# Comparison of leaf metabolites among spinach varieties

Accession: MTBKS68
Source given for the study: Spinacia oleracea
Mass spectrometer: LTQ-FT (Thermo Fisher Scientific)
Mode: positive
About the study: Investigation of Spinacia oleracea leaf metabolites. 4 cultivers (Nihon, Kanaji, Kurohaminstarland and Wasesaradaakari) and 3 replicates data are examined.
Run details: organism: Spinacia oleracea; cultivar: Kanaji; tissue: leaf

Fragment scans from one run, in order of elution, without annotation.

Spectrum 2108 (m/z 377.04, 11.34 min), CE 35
308.06, 35%
308.97, 100%

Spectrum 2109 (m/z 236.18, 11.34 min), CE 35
86.29, 100%
87.32, 15%
166.22, 4%

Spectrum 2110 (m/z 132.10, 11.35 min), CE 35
86.26, 100%

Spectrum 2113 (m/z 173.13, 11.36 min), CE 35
59.38, 21%
104.27, 17%
115.16, 21%
117.27, 28%
127.08, 51%
130.15, 34%
131.21, 32%
132.26, 85%
143.50, 17%
145.28, 98%
150.90, 20%
155.14, 100%
156.26, 77%
164.37, 33%

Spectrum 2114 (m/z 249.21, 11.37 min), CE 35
86.45, 5%
101.14, 9%
115.19, 35%
117.14, 11%
132.19, 14%
172.58, 20%
173.21, 100%
174.99, 13%
189.07, 5%
193.23, 3%
203.23, 15%
226.47, 4%
230.63, 5%
231.25, 13%

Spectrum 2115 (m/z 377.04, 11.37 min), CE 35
308.02, 37%
308.98, 100%

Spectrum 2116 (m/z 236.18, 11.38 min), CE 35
86.28, 100%
87.30, 21%
166.29, 4%

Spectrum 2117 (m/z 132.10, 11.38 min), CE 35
86.30, 100%

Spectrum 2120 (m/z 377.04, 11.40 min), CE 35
307.99, 33%
308.98, 100%

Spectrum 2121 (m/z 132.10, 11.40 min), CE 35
86.29, 100%

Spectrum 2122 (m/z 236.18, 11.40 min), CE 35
86.29, 100%
87.28, 16%
166.21, 3%

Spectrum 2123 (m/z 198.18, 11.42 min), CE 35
69.36, 44%
79.29, 35%
81.34, 45%
83.26, 100%
93.27, 43%
95.24, 52%
97.35, 92%
100.36, 41%
107.26, 58%
114.26, 32%
121.22, 77%
157.06, 39%
180.10, 80%
181.15, 45%

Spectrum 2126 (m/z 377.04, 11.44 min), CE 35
308.01, 30%
308.95, 100%

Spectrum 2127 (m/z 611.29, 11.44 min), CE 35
195.16, 14%
196.11, 11%
366.23, 11%
367.32, 9%
369.23, 9%
397.14, 29%
398.19, 56%
399.20, 89%
437.19, 9%
438.24, 12%
448.19, 14%
449.23, 61%
450.15, 100%
579.30, 37%

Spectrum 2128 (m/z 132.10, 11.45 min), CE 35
86.29, 100%

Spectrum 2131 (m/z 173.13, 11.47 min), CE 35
114.33, 20%
117.19, 15%
127.11, 20%
130.19, 9%
131.26, 32%
132.22, 42%
143.34, 17%
145.20, 51%
149.92, 40%
152.10, 12%
152.80, 9%
155.13, 100%
156.18, 36%
164.16, 53%

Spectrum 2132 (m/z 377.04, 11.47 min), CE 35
307.99, 31%
308.99, 100%

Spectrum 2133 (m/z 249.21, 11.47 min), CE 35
101.26, 6%
114.74, 13%
115.35, 17%
117.25, 8%
132.26, 6%
173.05, 100%
174.99, 16%
177.24, 5%
189.04, 7%
193.22, 6%
203.17, 13%
221.22, 3%
231.07, 52%
242.99, 3%

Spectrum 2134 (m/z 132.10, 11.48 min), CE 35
86.28, 100%

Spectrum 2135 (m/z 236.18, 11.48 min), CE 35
86.28, 100%
87.31, 14%
166.25, 3%

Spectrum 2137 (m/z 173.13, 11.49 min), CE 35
59.21, 12%
117.28, 28%
127.25, 39%
128.24, 12%
130.25, 11%
131.32, 31%
132.24, 58%
143.21, 10%
145.28, 67%
149.47, 10%
150.21, 38%
155.16, 100%
156.13, 40%
164.00, 78%

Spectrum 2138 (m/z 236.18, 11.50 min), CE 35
86.29, 100%
87.35, 15%
166.15, 3%

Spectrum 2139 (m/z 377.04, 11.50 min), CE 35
307.98, 32%
309.08, 100%

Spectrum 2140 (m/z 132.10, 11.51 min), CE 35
86.30, 100%

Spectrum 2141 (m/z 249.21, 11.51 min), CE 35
86.38, 7%
101.26, 6%
115.20, 38%
117.33, 12%
132.33, 14%
173.02, 100%
175.25, 5%
189.20, 7%
193.06, 5%
203.09, 14%
220.85, 5%
231.09, 51%
240.02, 5%
242.81, 4%

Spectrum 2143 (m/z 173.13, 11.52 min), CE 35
117.24, 26%
127.14, 16%
128.45, 17%
130.38, 32%
131.45, 31%
132.24, 49%
144.31, 12%
145.27, 49%
150.03, 22%
152.07, 14%
155.09, 100%
156.18, 36%
163.55, 58%
164.19, 36%

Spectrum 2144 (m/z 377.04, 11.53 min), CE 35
259.05, 2%
307.96, 34%
308.94, 100%

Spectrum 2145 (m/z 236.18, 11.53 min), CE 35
86.30, 100%
87.32, 12%
166.22, 3%

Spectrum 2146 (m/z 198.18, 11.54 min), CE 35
69.36, 46%
81.32, 54%
83.29, 100%
93.30, 51%
95.34, 56%
97.31, 75%
100.32, 38%
107.28, 69%
111.37, 41%
114.28, 41%
121.36, 53%
128.29, 42%
157.20, 51%
180.17, 98%

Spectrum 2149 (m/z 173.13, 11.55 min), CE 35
59.36, 10%
104.33, 10%
115.19, 14%
117.16, 22%
127.15, 27%
130.51, 17%
131.24, 35%
132.11, 43%
145.21, 59%
146.27, 9%
149.90, 22%
155.18, 100%
156.13, 43%
164.06, 32%

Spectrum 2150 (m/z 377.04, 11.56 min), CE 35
308.00, 31%
309.06, 100%

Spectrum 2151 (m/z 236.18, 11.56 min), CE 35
86.30, 100%
87.29, 16%
166.14, 3%

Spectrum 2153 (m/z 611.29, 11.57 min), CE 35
195.10, 13%
196.08, 11%
366.30, 11%
367.25, 11%
369.18, 11%
370.25, 12%
397.16, 42%
398.21, 64%
399.24, 100%
438.13, 14%
448.16, 17%
449.27, 83%
450.27, 100%
579.19, 46%

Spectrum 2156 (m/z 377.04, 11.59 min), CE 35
259.10, 4%
307.96, 30%
308.93, 100%

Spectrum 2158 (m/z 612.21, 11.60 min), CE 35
370.22, 8%
397.20, 14%
398.26, 35%
399.23, 56%
400.30, 28%
437.01, 11%
438.15, 15%
448.49, 16%
449.20, 30%
450.18, 100%
451.15, 50%
579.33, 21%
580.30, 17%
594.31, 9%

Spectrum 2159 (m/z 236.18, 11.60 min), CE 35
86.29, 100%
87.31, 13%
166.23, 2%

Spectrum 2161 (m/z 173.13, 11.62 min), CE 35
59.35, 11%
114.26, 13%
116.38, 11%
117.22, 13%
127.22, 33%
130.31, 22%
131.24, 43%
132.09, 46%
143.14, 14%
145.12, 66%
149.92, 27%
155.12, 83%
156.21, 40%
163.92, 100%

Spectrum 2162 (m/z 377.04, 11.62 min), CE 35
259.14, 4%
308.01, 28%
308.99, 100%

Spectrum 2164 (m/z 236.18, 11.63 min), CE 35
86.28, 100%
87.30, 13%
166.22, 3%

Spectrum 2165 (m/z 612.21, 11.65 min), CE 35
195.12, 22%
366.18, 15%
368.23, 18%
397.32, 28%
398.25, 82%
399.28, 56%
400.39, 64%
448.33, 21%
449.23, 52%
450.27, 100%
451.24, 63%
579.26, 29%
580.37, 40%
594.33, 24%

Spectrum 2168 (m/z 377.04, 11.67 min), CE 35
259.02, 4%
307.96, 34%
308.96, 100%

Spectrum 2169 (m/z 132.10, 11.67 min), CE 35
86.30, 100%

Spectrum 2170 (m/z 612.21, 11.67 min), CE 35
195.28, 10%
236.32, 11%
397.11, 19%
398.32, 68%
399.26, 92%
400.20, 51%
437.19, 11%
438.19, 15%
448.46, 18%
449.26, 54%
450.20, 100%
451.18, 37%
579.22, 30%
580.24, 34%

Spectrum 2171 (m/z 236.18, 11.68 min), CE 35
86.30, 100%
87.31, 7%

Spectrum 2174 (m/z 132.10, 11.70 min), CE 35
86.27, 100%

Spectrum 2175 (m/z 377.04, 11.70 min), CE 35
259.06, 4%
308.04, 42%
308.95, 100%

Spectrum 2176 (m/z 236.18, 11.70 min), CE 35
86.29, 100%
87.29, 13%
166.20, 3%

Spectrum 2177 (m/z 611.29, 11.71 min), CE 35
195.18, 12%
196.18, 8%
366.25, 8%
367.28, 9%
370.18, 9%
397.24, 31%
398.24, 61%
399.30, 83%
437.14, 10%
438.22, 15%
448.18, 25%
449.25, 82%
450.21, 100%
579.26, 45%

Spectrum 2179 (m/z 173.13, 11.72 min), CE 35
59.40, 20%
95.29, 25%
117.25, 57%
127.29, 45%
128.31, 18%
130.29, 38%
131.21, 55%
132.13, 89%
145.24, 74%
149.96, 33%
155.11, 100%
156.28, 77%
163.69, 58%
164.67, 41%

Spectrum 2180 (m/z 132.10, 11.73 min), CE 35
86.24, 100%

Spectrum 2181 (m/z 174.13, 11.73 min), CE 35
114.18, 25%
118.33, 7%
128.19, 13%
132.35, 16%
143.67, 9%
146.15, 13%
150.86, 15%
151.61, 11%
153.16, 79%
155.70, 16%
156.31, 27%
157.23, 8%
161.87, 29%
164.67, 100%

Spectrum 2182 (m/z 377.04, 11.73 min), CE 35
259.04, 3%
307.96, 28%
308.99, 100%

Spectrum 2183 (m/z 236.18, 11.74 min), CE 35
86.33, 100%
87.28, 8%

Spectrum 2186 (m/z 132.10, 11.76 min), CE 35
86.27, 100%

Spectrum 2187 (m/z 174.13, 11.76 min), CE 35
114.16, 26%
118.20, 3%
128.19, 15%
132.18, 14%
146.25, 8%
150.95, 14%
151.72, 6%
153.18, 100%
156.02, 42%
157.02, 6%
158.85, 3%
161.88, 23%
162.57, 4%
164.78, 76%

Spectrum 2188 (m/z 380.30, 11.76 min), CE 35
249.05, 16%
311.92, 100%

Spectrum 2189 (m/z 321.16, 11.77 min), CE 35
130.15, 3%
132.31, 37%
172.16, 7%
190.08, 100%
201.16, 3%
230.95, 2%
261.07, 2%
274.99, 10%
285.25, 2%
302.93, 8%

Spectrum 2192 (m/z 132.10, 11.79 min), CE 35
86.28, 100%

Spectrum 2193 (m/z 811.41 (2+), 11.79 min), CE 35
666.34, 12%
680.24, 45%
680.96, 13%
722.79, 18%
728.09, 6%
736.81, 100%
737.55, 19%
788.46, 20%
793.67, 13%
1066.50, 8%
1164.48, 9%
1165.49, 21%
1166.57, 7%
1222.47, 7%

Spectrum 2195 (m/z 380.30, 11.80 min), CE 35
248.59, 3%
249.21, 16%
311.91, 100%

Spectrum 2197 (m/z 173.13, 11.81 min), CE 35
59.41, 35%
99.23, 22%
117.21, 45%
127.28, 27%
130.35, 44%
131.31, 47%
132.23, 60%
145.26, 100%
152.13, 23%
152.77, 25%
155.10, 72%
156.17, 83%
163.80, 61%
164.55, 85%

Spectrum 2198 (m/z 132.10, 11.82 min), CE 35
86.26, 100%

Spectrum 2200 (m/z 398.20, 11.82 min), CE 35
132.18, 100%
279.56, 2%
289.87, 3%
361.40, 4%
379.90, 9%
381.07, 3%
389.59, 4%

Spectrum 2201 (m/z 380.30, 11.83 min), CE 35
173.06, 2%
248.56, 2%
249.16, 25%
311.86, 100%

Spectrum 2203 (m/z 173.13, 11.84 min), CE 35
59.45, 22%
115.24, 14%
116.33, 12%
117.13, 39%
127.07, 60%
130.31, 70%
131.25, 91%
132.18, 97%
145.21, 87%
150.90, 14%
155.19, 100%
156.21, 70%
161.05, 21%
164.40, 19%

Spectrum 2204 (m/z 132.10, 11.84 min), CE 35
86.27, 100%

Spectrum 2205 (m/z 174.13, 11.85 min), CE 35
113.99, 17%
115.17, 12%
128.23, 20%
132.33, 24%
146.31, 7%
150.86, 9%
152.36, 15%
153.10, 100%
153.80, 8%
155.95, 34%
157.29, 6%
159.37, 5%
161.94, 25%
164.73, 43%

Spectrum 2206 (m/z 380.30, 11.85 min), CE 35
173.06, 2%
249.06, 29%
311.91, 100%

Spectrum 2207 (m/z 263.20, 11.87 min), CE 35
86.30, 11%
132.29, 100%
173.21, 6%
175.08, 6%
181.08, 6%
216.93, 9%
221.38, 6%
222.29, 4%
235.11, 15%
242.16, 7%
245.12, 32%
246.08, 4%
248.11, 5%
263.00, 4%

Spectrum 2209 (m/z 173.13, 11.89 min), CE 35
59.38, 30%
114.19, 32%
117.25, 66%
127.35, 31%
130.32, 39%
131.18, 31%
132.20, 87%
142.43, 21%
143.32, 23%
145.20, 57%
152.37, 23%
155.10, 80%
156.09, 100%
163.75, 29%

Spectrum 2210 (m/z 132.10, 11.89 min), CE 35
86.26, 100%

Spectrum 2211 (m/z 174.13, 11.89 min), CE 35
72.42, 7%
114.28, 38%
115.28, 100%
118.18, 11%
128.21, 45%
132.20, 59%
133.25, 9%
143.57, 7%
150.90, 9%
153.24, 29%
156.08, 97%
157.26, 52%
164.70, 11%
165.31, 26%

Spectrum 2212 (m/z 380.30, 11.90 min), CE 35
173.17, 2%
249.11, 27%
311.99, 100%

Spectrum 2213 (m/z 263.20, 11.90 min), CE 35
86.36, 10%
132.30, 100%
173.42, 3%
183.57, 3%
197.23, 5%
204.23, 5%
205.11, 3%
217.11, 10%
221.92, 5%
231.21, 4%
235.13, 5%
245.06, 41%
246.05, 3%
248.20, 4%

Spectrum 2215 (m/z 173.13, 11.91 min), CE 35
59.42, 39%
114.06, 22%
117.20, 58%
127.15, 38%
128.48, 15%
130.47, 35%
131.36, 40%
132.23, 61%
143.26, 26%
145.18, 56%
150.08, 29%
155.08, 100%
156.23, 81%
163.96, 34%

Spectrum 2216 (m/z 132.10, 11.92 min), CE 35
86.29, 100%

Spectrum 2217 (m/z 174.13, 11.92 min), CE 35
72.42, 16%
73.34, 14%
114.36, 24%
115.28, 100%
118.22, 9%
128.33, 24%
132.38, 20%
143.66, 9%
151.27, 7%
152.99, 16%
156.11, 63%
157.20, 77%
164.63, 11%
165.28, 23%

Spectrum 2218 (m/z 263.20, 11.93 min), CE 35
86.31, 8%
132.28, 100%
150.98, 7%
161.30, 5%
163.30, 7%
203.41, 14%
217.15, 24%
221.33, 9%
221.98, 30%
235.18, 6%
245.05, 90%
247.41, 12%
253.89, 14%
256.86, 6%

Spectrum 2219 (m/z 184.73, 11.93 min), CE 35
86.31, 3%
136.23, 8%
138.14, 15%
139.24, 5%
140.20, 6%
141.14, 3%
142.25, 8%
143.11, 27%
154.15, 4%
156.34, 5%
161.19, 17%
166.14, 30%
167.21, 100%
175.29, 20%

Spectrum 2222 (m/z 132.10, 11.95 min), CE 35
86.28, 100%

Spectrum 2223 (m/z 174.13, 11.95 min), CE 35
72.32, 8%
73.37, 9%
114.17, 10%
115.22, 100%
118.13, 3%
128.22, 5%
132.31, 11%
143.53, 3%
146.18, 5%
151.30, 3%
153.32, 5%
156.02, 19%
157.24, 43%
164.90, 6%

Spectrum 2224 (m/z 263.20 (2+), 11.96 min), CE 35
132.25, 36%
150.28, 12%
173.56, 5%
205.49, 9%
217.08, 12%
219.26, 8%
222.00, 17%
227.10, 9%
245.08, 100%
246.09, 16%
247.36, 8%
248.09, 5%
254.08, 12%
328.33, 5%

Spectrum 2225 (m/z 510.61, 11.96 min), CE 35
182.33, 33%
312.60, 24%
325.14, 19%
329.17, 30%
330.06, 56%
348.56, 24%
349.34, 12%
375.16, 16%
379.07, 100%
392.13, 60%
412.03, 20%
463.75, 16%
491.62, 29%
493.08, 18%

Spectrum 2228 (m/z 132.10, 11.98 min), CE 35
86.27, 100%

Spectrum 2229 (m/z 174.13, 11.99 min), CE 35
72.42, 7%
73.35, 10%
97.40, 2%
115.15, 100%
128.25, 5%
132.23, 10%
156.04, 11%
157.18, 52%
165.02, 3%

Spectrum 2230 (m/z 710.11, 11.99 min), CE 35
254.25, 29%
268.75, 39%
351.75, 50%
360.08, 34%
369.99, 47%
429.82, 44%
523.22, 54%
561.95, 100%
563.53, 75%
666.01, 89%
673.90, 21%

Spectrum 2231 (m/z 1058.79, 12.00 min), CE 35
877.21, 100%

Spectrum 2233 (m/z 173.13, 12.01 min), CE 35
59.36, 29%
115.08, 43%
117.16, 32%
119.16, 30%
127.29, 42%
130.36, 20%
131.41, 47%
143.74, 24%
145.14, 59%
149.82, 28%
155.13, 100%
156.07, 16%
158.50, 18%
163.56, 32%

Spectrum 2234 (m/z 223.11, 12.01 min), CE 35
111.20, 10%
135.21, 9%
137.39, 8%
152.16, 84%
153.18, 35%
169.14, 12%
177.09, 23%
181.04, 10%
181.92, 12%
195.13, 100%
205.14, 59%
205.96, 8%
207.19, 41%
213.57, 17%

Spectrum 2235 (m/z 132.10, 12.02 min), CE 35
86.26, 100%

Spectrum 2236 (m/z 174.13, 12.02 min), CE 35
60.37, 4%
72.36, 5%
73.31, 9%
114.34, 14%
115.18, 100%
118.27, 4%
128.29, 16%
132.28, 24%
143.96, 4%
146.18, 9%
153.22, 8%
156.02, 25%
157.24, 61%
164.73, 8%
